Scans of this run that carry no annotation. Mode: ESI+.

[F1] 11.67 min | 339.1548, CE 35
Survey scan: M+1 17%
160.0741 : 1000; 177.0634 : 638; 202.0532 : 21; 292.2024 : 21; 322.0679 : 566.

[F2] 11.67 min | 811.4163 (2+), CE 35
666.3276 : 143; 680.2261 : 499; 681.0215 : 147; 722.7574 : 139; 723.4389 : 50; 728.1760 : 67; 736.7654 : 1000; 737.5527 : 315; 788.5081 : 237; 793.6693 : 104; 1066.4783 : 92; 1164.6412 : 96; 1165.5338 : 198; 1222.4917 : 84.

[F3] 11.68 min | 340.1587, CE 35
160.1607 : 705; 161.1485 : 1000; 177.0869 : 478; 178.1420 : 763; 202.1895 : 54; 203.1259 : 29; 220.2276 : 23; 293.1152 : 32; 304.1350 : 32; 305.2712 : 28; 322.2892 : 81; 323.2030 : 958.

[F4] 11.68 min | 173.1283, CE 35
99.1389 : 78; 113.0152 : 92; 127.0013 : 338; 128.0991 : 189; 129.1523 : 64; 132.0188 : 987; 143.1046 : 299; 150.0720 : 140; 152.0030 : 306; 152.9740 : 146; 155.1378 : 1000; 156.2033 : 165; 160.8880 : 78; 164.0187 : 326.

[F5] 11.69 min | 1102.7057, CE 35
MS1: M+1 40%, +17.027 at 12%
485.3888 : 133; 486.2444 : 158; 487.2551 : 71; 505.4197 : 65; 608.3739 : 80; 647.3222 : 183; 648.2700 : 327; 665.2751 : 640; 666.3666 : 1000; 892.3295 : 107; 971.5873 : 75; 1044.4580 : 354; 1074.5409 : 89; 1084.5869 : 454.

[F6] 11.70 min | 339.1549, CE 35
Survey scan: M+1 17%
160.1162 : 1000; 177.0055 : 711; 202.0934 : 26; 304.1599 : 24; 321.2343 : 34; 322.1392 : 579.

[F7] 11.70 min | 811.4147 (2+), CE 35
666.5656 : 148; 680.2995 : 563; 681.0733 : 105; 722.8461 : 157; 736.7518 : 1000; 737.5446 : 341; 788.5281 : 244; 793.3527 : 66; 794.0457 : 75; 1066.3701 : 75; 1164.4838 : 91; 1165.4739 : 191; 1166.5132 : 54; 1222.4929 : 78.

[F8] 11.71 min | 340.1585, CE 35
160.1415 : 682; 161.1388 : 1000; 177.0753 : 442; 178.0209 : 750; 202.1434 : 28; 203.2465 : 38; 220.1341 : 23; 293.1389 : 26; 304.0851 : 36; 305.1355 : 33; 323.1660 : 891.

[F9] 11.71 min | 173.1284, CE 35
98.9681 : 64; 111.0466 : 92; 115.8611 : 56; 117.0531 : 170; 127.0555 : 437; 129.0165 : 65; 130.1565 : 135; 131.1335 : 184; 132.0642 : 898; 143.0880 : 215; 145.1444 : 452; 154.9967 : 1000; 156.1187 : 94; 164.1149 : 468.

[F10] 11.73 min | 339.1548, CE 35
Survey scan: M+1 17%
160.0875 : 1000; 177.1273 : 660; 202.1680 : 28; 292.1490 : 20; 322.0221 : 532.

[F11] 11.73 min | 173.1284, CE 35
109.0714 : 30; 117.0218 : 66; 127.0285 : 321; 128.0772 : 93; 130.1623 : 290; 131.1678 : 364; 131.9954 : 1000; 141.0822 : 73; 143.1044 : 80; 145.0965 : 616; 155.1058 : 665; 158.0821 : 46; 162.1216 : 49; 164.0766 : 398.

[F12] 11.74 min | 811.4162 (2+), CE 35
666.1812 : 113; 680.1872 : 481; 680.9385 : 200; 722.8159 : 124; 728.1010 : 60; 736.7540 : 1000; 737.5260 : 316; 788.5435 : 271; 793.8237 : 142; 1066.4583 : 86; 1164.6395 : 116; 1165.5215 : 188; 1166.5449 : 78; 1222.5110 : 65.

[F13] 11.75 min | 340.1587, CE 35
160.0892 : 682; 161.0811 : 1000; 177.1518 : 425; 178.1917 : 704; 220.1878 : 28; 293.0927 : 36; 304.2008 : 29; 305.3005 : 23; 322.2483 : 90; 323.1803 : 936.

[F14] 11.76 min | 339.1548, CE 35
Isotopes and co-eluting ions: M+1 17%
160.1144 : 1000; 177.1202 : 742; 202.1113 : 33; 304.1857 : 27; 322.1375 : 610.

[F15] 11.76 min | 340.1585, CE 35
160.1306 : 665; 161.1426 : 1000; 177.0747 : 414; 178.1678 : 732; 202.1821 : 41; 203.1553 : 36; 220.1884 : 20; 275.2155 : 22; 293.0519 : 31; 304.1180 : 32; 322.3345 : 85; 323.1989 : 876.

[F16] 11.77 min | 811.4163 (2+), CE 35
666.2008 : 127; 680.3571 : 707; 722.9419 : 183; 728.4247 : 49; 736.7744 : 1000; 737.4843 : 345; 788.4983 : 215; 793.9547 : 80; 802.1758 : 53; 1066.4216 : 88; 1164.5234 : 85; 1165.5098 : 230; 1166.5288 : 88; 1222.5217 : 63.

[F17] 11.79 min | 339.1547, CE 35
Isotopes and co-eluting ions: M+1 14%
160.0678 : 1000; 177.1005 : 716; 322.0724 : 570.

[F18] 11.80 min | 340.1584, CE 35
160.0884 : 669; 161.1016 : 1000; 177.1365 : 461; 178.0846 : 658; 202.1677 : 39; 203.2187 : 23; 305.2079 : 24; 322.2951 : 70; 323.1852 : 885.

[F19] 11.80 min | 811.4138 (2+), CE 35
666.2798 : 111; 680.3408 : 485; 722.7794 : 96; 728.0969 : 57; 736.3132 : 126; 736.9846 : 1000; 788.3502 : 176; 789.1378 : 52; 793.6003 : 99; 1066.5037 : 70; 1164.5334 : 79; 1165.5269 : 181; 1166.6135 : 45; 1222.5272 : 50.

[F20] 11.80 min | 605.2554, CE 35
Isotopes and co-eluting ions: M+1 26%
322.2916 : 57; 329.1449 : 59; 339.2820 : 601; 393.3452 : 1000; 394.3818 : 117; 401.4193 : 78; 421.8701 : 86; 472.2302 : 55; 499.2859 : 118; 509.3283 : 104; 561.0384 : 132; 581.8558 : 53; 587.2251 : 173; 588.2014 : 63.

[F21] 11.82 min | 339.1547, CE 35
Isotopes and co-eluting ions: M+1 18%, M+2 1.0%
160.1055 : 1000; 177.0888 : 731; 202.2023 : 21; 292.1935 : 21; 303.1951 : 21; 304.1119 : 21; 321.2650 : 35; 322.1702 : 587.

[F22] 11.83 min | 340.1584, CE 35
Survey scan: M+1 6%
160.0970 : 718; 161.1009 : 1000; 177.1536 : 474; 178.1819 : 751; 202.2150 : 39; 203.1715 : 29; 220.1111 : 22; 293.2293 : 27; 304.1929 : 23; 305.2080 : 31; 323.1614 : 882.

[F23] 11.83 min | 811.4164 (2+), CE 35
666.0665 : 106; 680.2134 : 492; 681.0262 : 142; 722.7488 : 110; 728.5044 : 64; 736.3135 : 184; 736.9937 : 1000; 737.8977 : 76; 788.3174 : 205; 793.7559 : 67; 1066.4653 : 85; 1164.4801 : 69; 1165.5304 : 162; 1222.5389 : 86.

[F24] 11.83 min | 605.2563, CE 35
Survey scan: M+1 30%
181.1879 : 66; 339.1984 : 251; 384.9285 : 55; 393.2665 : 1000; 394.3128 : 95; 401.9541 : 229; 416.3737 : 57; 434.3021 : 61; 443.9069 : 73; 470.7509 : 53; 499.1826 : 66; 544.4129 : 65; 555.5521 : 78; 587.4360 : 93.

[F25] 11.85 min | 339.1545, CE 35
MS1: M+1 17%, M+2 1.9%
160.1035 : 1000; 177.0257 : 684; 202.1593 : 27; 303.0858 : 22; 304.1858 : 23; 321.2979 : 35; 322.1617 : 543.

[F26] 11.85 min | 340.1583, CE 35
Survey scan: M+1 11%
160.0984 : 637; 161.1267 : 1000; 177.1449 : 422; 178.1043 : 646; 202.2320 : 33; 203.1566 : 36; 293.0390 : 35; 304.2097 : 37; 322.0860 : 60; 323.1320 : 812.

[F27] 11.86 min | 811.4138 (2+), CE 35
666.6096 : 137; 680.1678 : 471; 680.9215 : 189; 722.8170 : 153; 728.0353 : 93; 736.7590 : 1000; 737.5013 : 404; 788.4574 : 232; 793.6772 : 129; 1066.4492 : 62; 1164.5015 : 101; 1165.5446 : 213; 1166.4624 : 54; 1222.5878 : 89.

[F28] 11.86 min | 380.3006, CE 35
249.1271 : 141; 311.9691 : 1000.

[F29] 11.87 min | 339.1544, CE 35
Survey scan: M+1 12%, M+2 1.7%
160.0911 : 1000; 177.1376 : 664; 202.1827 : 33; 322.0954 : 533.

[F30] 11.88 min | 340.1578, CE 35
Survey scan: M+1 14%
160.0672 : 667; 161.0643 : 1000; 177.0926 : 469; 178.1959 : 721; 202.1343 : 37; 203.1427 : 38; 220.1377 : 30; 293.1039 : 31; 304.1972 : 28; 305.2295 : 38; 311.2302 : 22; 322.2511 : 94; 323.1321 : 923.

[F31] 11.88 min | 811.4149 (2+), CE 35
666.2834 : 111; 680.4238 : 648; 722.8056 : 134; 723.5211 : 55; 728.1778 : 52; 736.7895 : 1000; 737.4571 : 315; 788.6285 : 260; 793.7436 : 83; 1066.5170 : 83; 1164.4683 : 89; 1165.5222 : 202; 1166.6013 : 71; 1222.4954 : 82.

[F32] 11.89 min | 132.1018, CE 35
86.0698 : 1000.

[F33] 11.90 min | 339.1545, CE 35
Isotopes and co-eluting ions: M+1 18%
160.1232 : 1000; 177.0305 : 618; 202.1562 : 27; 321.2488 : 33; 322.1422 : 538.

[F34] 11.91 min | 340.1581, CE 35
160.1365 : 701; 161.1285 : 1000; 177.0984 : 444; 178.1231 : 754; 202.0865 : 44; 203.1710 : 45; 293.1325 : 34; 304.0479 : 30; 305.2519 : 32; 322.3625 : 121; 323.1260 : 908.

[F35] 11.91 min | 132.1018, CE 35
86.1162 : 1000.

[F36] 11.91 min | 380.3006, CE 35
249.1059 : 95; 311.9495 : 1000.

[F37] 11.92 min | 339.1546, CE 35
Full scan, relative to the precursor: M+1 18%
160.0961 : 1000; 177.0971 : 671; 303.1982 : 21; 322.0865 : 585.

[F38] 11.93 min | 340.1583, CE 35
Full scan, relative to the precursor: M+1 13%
160.1483 : 705; 161.1331 : 1000; 177.0686 : 434; 178.0678 : 711; 203.1931 : 25; 293.2122 : 28; 304.1603 : 37; 305.2070 : 22; 311.2703 : 20; 322.0839 : 68; 323.1458 : 828.

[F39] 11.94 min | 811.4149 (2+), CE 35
666.5104 : 158; 680.2247 : 434; 681.0154 : 158; 722.8146 : 94; 723.5135 : 54; 736.7758 : 1000; 737.4661 : 319; 788.5392 : 203; 793.5546 : 49; 1066.5322 : 60; 1164.5596 : 97; 1165.5349 : 195; 1166.5269 : 58; 1222.5369 : 82.

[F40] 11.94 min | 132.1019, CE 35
86.0784 : 1000.

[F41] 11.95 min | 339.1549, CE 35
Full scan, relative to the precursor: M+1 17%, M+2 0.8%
160.0756 : 1000; 177.0475 : 641; 202.1740 : 30; 321.3216 : 50; 322.1322 : 564.

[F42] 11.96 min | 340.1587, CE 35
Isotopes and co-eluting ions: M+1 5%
160.1532 : 665; 161.1411 : 1000; 177.0809 : 454; 178.1146 : 670; 202.1532 : 33; 203.0755 : 29; 286.3542 : 23; 293.1160 : 23; 304.0197 : 30; 305.1265 : 24; 322.2797 : 103; 323.1780 : 898.

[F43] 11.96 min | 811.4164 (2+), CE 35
666.3203 : 144; 680.3995 : 514; 722.9821 : 146; 728.0988 : 64; 736.9515 : 1000; 737.8609 : 57; 788.3032 : 172; 789.1052 : 76; 793.6975 : 60; 1065.4355 : 39; 1066.4377 : 65; 1164.6664 : 80; 1165.5669 : 133; 1222.5322 : 52.

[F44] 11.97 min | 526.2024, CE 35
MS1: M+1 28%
160.1531 : 52; 182.0223 : 146; 276.2191 : 71; 304.3452 : 36; 339.1652 : 1000; 391.9284 : 72; 394.9307 : 35; 413.2128 : 63; 482.0773 : 28; 490.4151 : 39; 494.7625 : 29; 498.2544 : 36; 508.2104 : 131; 516.9338 : 79.

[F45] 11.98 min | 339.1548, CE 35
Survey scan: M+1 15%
160.0899 : 1000; 177.0544 : 708; 202.1806 : 27; 303.1335 : 20; 304.1645 : 26; 322.0569 : 577.

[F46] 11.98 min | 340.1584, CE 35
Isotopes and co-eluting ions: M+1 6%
160.1514 : 733; 161.1349 : 1000; 177.0778 : 466; 178.0656 : 735; 202.0847 : 40; 203.0665 : 44; 293.1241 : 21; 304.0973 : 44; 305.0927 : 40; 322.3001 : 98; 323.1964 : 891.

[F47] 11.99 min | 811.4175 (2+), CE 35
666.3746 : 92; 667.0579 : 49; 680.2446 : 520; 680.9843 : 187; 722.8356 : 167; 736.7582 : 1000; 737.4880 : 398; 788.5198 : 280; 793.9742 : 93; 1066.5262 : 73; 1164.5510 : 89; 1165.5371 : 202; 1166.6432 : 62; 1222.5225 : 93.

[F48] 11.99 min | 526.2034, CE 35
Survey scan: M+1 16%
152.1855 : 25; 165.1539 : 48; 176.8238 : 34; 182.0923 : 131; 255.8955 : 27; 276.0825 : 109; 339.1600 : 1000; 410.8569 : 34; 438.3196 : 61; 440.3752 : 28; 481.3268 : 33; 508.4659 : 26; 509.2803 : 28; 516.6844 : 28.

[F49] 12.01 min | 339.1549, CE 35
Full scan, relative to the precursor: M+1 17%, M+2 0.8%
160.0583 : 1000; 177.1406 : 676; 202.1470 : 21; 322.0499 : 571.

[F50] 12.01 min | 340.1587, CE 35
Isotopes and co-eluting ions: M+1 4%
160.1311 : 664; 161.1316 : 995; 177.0935 : 445; 178.0727 : 735; 202.2223 : 33; 293.1597 : 24; 304.2426 : 25; 323.0464 : 1000.

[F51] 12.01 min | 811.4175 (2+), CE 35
666.3101 : 155; 679.9599 : 115; 680.6078 : 486; 722.8648 : 167; 727.9754 : 65; 736.7776 : 1000; 737.4816 : 310; 788.4952 : 242; 793.2000 : 59; 794.1341 : 74; 1066.4116 : 67; 1164.4980 : 80; 1165.5131 : 176; 1222.4529 : 85.

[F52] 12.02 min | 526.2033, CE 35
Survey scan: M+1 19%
182.0941 : 171; 276.2023 : 225; 322.0901 : 29; 339.2524 : 1000; 345.3619 : 39; 362.9000 : 36; 364.2891 : 47; 378.7211 : 29; 392.2121 : 104; 428.4213 : 56; 451.4248 : 37; 492.2270 : 26; 507.2755 : 33; 508.7200 : 38.

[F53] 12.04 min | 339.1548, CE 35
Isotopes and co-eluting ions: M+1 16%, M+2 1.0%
160.0838 : 1000; 177.0735 : 653; 202.1024 : 22; 321.2343 : 36; 322.1163 : 529.

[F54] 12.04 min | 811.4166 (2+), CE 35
666.1884 : 116; 679.8130 : 88; 680.4778 : 394; 723.0931 : 149; 736.3109 : 120; 736.9859 : 1000; 737.8890 : 59; 788.2983 : 182; 793.6545 : 112; 1065.3524 : 53; 1066.4473 : 76; 1164.5527 : 71; 1165.5322 : 158; 1166.4636 : 52.

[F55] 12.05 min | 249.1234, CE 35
115.0770 : 21; 173.0976 : 49; 178.0939 : 1000; 232.1065 : 868.

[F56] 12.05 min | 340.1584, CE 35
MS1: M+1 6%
160.1465 : 643; 161.1002 : 960; 177.0527 : 368; 178.1360 : 678; 202.1464 : 36; 203.1446 : 38; 293.1472 : 43; 304.1763 : 28; 305.1335 : 25; 322.1003 : 60; 323.1646 : 1000.

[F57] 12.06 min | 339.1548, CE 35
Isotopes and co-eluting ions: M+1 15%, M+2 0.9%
160.1115 : 1000; 177.0426 : 683; 201.0579 : 23; 202.1257 : 22; 292.2026 : 23; 303.3203 : 21; 321.3412 : 29; 322.1724 : 538.

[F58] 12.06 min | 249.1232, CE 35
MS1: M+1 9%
173.1319 : 53; 178.0649 : 1000; 232.1228 : 882.

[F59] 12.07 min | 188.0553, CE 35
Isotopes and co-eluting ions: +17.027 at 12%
170.0521 : 1000.

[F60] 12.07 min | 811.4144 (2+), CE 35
666.1774 : 93; 680.2683 : 478; 681.0327 : 95; 722.8879 : 122; 728.0460 : 56; 736.3414 : 127; 736.9824 : 1000; 788.5355 : 166; 793.6268 : 111; 1066.4679 : 62; 1164.4973 : 61; 1165.4535 : 142; 1166.5211 : 51; 1222.5371 : 77.

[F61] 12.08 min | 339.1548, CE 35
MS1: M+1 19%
160.1632 : 1000; 177.1484 : 640; 202.2188 : 23; 292.1809 : 22; 321.1539 : 30; 322.1696 : 542.

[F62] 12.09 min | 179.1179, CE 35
86.1167 : 74; 115.1295 : 58; 119.0656 : 45; 123.0344 : 173; 131.1754 : 97; 133.1788 : 763; 147.1903 : 269; 151.1190 : 414; 155.9152 : 201; 158.1429 : 254; 158.8408 : 56; 161.1269 : 1000; 162.0246 : 202; 170.1399 : 162.

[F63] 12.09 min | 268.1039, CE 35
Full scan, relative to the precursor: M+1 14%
136.0709 : 1000.

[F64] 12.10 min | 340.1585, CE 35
160.1458 : 706; 161.1250 : 1000; 177.0485 : 394; 178.1638 : 754; 202.1426 : 36; 203.1774 : 34; 227.0397 : 21; 293.1404 : 31; 304.0937 : 31; 305.2268 : 34; 322.3137 : 93; 323.1289 : 959.

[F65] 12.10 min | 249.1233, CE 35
115.1119 : 28; 173.2032 : 67; 178.0441 : 1000; 232.1013 : 876.

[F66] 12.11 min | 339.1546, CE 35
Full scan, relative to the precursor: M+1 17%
160.1270 : 1000; 177.1374 : 688; 202.1950 : 30; 292.1786 : 22; 322.0701 : 584.

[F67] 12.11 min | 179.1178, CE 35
121.1346 : 33; 123.1450 : 67; 133.1690 : 354; 137.0365 : 284; 138.0567 : 210; 141.0556 : 113; 142.8994 : 33; 147.1021 : 248; 151.1012 : 448; 158.1496 : 431; 161.1326 : 1000; 162.1806 : 143; 170.0467 : 201; 172.8018 : 59.

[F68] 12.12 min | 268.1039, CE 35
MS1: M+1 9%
136.0803 : 1000.

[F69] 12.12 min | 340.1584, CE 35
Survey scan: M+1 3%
160.1242 : 639; 161.1628 : 1000; 177.0772 : 409; 178.1633 : 629; 202.1193 : 34; 293.2127 : 36; 304.1507 : 23; 305.2046 : 24; 322.0858 : 57; 323.1618 : 864.

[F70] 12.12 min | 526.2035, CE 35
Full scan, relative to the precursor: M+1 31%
160.1668 : 48; 276.0718 : 24; 322.3149 : 46; 339.1094 : 1000; 396.9119 : 25; 507.6876 : 27.

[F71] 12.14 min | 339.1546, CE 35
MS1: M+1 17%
160.1717 : 1000; 177.1399 : 593; 201.2045 : 24; 202.0035 : 21; 322.2038 : 551.

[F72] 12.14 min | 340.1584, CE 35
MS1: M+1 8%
160.1171 : 648; 161.1176 : 1000; 177.1046 : 423; 178.1447 : 758; 202.1386 : 38; 203.1915 : 41; 227.2466 : 20; 293.1864 : 26; 304.0611 : 34; 322.1892 : 68; 323.2571 : 912.

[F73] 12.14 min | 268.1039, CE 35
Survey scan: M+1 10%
136.0638 : 1000.

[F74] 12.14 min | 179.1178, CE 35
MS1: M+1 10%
91.0723 : 39; 109.1099 : 56; 121.0656 : 211; 123.1472 : 108; 132.1595 : 128; 132.9913 : 447; 135.0182 : 142; 137.1110 : 293; 138.0847 : 228; 140.0598 : 45; 147.1292 : 566; 151.0675 : 693; 161.2118 : 1000; 162.2082 : 176.

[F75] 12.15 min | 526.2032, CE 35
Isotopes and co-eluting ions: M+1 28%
276.2904 : 42; 322.1218 : 56; 339.2669 : 1000; 348.9885 : 22; 380.1863 : 24; 507.3973 : 29; 508.6774 : 30.

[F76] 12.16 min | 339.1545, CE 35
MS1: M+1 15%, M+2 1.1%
160.1708 : 1000; 177.1261 : 680; 292.2352 : 21; 322.2261 : 522.

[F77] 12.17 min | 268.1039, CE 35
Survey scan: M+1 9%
136.1101 : 1000.

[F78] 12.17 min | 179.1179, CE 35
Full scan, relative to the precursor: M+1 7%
83.1197 : 272; 101.1161 : 121; 118.9970 : 284; 121.0730 : 137; 123.0399 : 273; 131.0729 : 250; 133.0794 : 272; 135.0689 : 435; 137.0461 : 678; 138.1647 : 304; 147.1199 : 559; 151.1010 : 1000; 162.1643 : 653; 169.0222 : 205.

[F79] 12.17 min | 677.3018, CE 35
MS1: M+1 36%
292.2491 : 21; 322.1395 : 155; 339.1650 : 1000; 515.3461 : 22; 559.6483 : 25; 642.5745 : 26.

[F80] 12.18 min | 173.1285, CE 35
59.0499 : 54; 89.0582 : 69; 101.0738 : 104; 103.0642 : 21; 107.0401 : 24; 125.0227 : 63; 127.0928 : 121; 131.9493 : 222; 137.1771 : 321; 139.0374 : 112; 151.9440 : 83; 155.0775 : 1000; 164.1478 : 70; 170.1185 : 70.

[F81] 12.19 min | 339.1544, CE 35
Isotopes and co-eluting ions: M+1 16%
160.0555 : 1000; 177.1495 : 716; 202.1466 : 25; 292.2130 : 28; 303.2068 : 22; 322.0380 : 572.

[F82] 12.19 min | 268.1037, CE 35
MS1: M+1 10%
136.0531 : 1000.

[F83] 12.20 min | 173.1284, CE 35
99.0968 : 62; 111.1474 : 34; 116.1222 : 174; 127.1423 : 192; 130.1671 : 118; 132.1566 : 1000; 137.0346 : 39; 142.1643 : 50; 143.0695 : 180; 145.0389 : 512; 150.0654 : 95; 152.1358 : 57; 155.0597 : 852; 160.9674 : 22.

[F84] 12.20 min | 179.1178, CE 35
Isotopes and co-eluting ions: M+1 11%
89.1245 : 90; 91.1267 : 25; 94.9816 : 99; 103.0327 : 86; 107.1311 : 73; 121.1405 : 243; 122.0997 : 167; 136.9780 : 234; 138.0856 : 963; 147.1652 : 1000; 151.0371 : 868; 156.0426 : 103; 157.0160 : 54; 167.0058 : 198.

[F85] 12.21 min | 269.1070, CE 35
136.0868 : 828; 137.0687 : 1000.

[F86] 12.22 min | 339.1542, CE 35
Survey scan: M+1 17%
160.1042 : 1000; 177.1454 : 703; 201.2291 : 20; 202.2207 : 25; 292.2571 : 21; 303.2053 : 21; 321.2460 : 29; 322.1131 : 574.

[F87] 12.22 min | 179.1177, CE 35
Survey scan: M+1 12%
96.9514 : 80; 107.0711 : 56; 121.1031 : 126; 131.1436 : 29; 133.1231 : 552; 138.1143 : 315; 147.1631 : 365; 148.8550 : 30; 151.0524 : 500; 158.0938 : 282; 161.1270 : 1000; 162.0121 : 233; 164.1774 : 36; 167.1246 : 349.

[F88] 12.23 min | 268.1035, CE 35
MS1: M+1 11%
136.0665 : 1000.

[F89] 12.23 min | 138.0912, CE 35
121.0625 : 1000.

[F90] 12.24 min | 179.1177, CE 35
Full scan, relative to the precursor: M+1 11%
81.0614 : 60; 95.0098 : 83; 123.1561 : 139; 132.9889 : 485; 135.1359 : 88; 137.1160 : 245; 138.1077 : 236; 143.1151 : 62; 147.1438 : 482; 151.1010 : 871; 155.9912 : 139; 161.1142 : 1000; 162.2072 : 133; 169.9512 : 92.

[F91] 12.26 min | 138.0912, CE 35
121.0809 : 1000.

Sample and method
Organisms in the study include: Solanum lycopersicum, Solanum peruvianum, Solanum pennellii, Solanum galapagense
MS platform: LTQ-FT (Thermo Fisher Scientific)
Run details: cultivar: LA1777; tissue: fruit; organism: Solanum habrochaites
Title: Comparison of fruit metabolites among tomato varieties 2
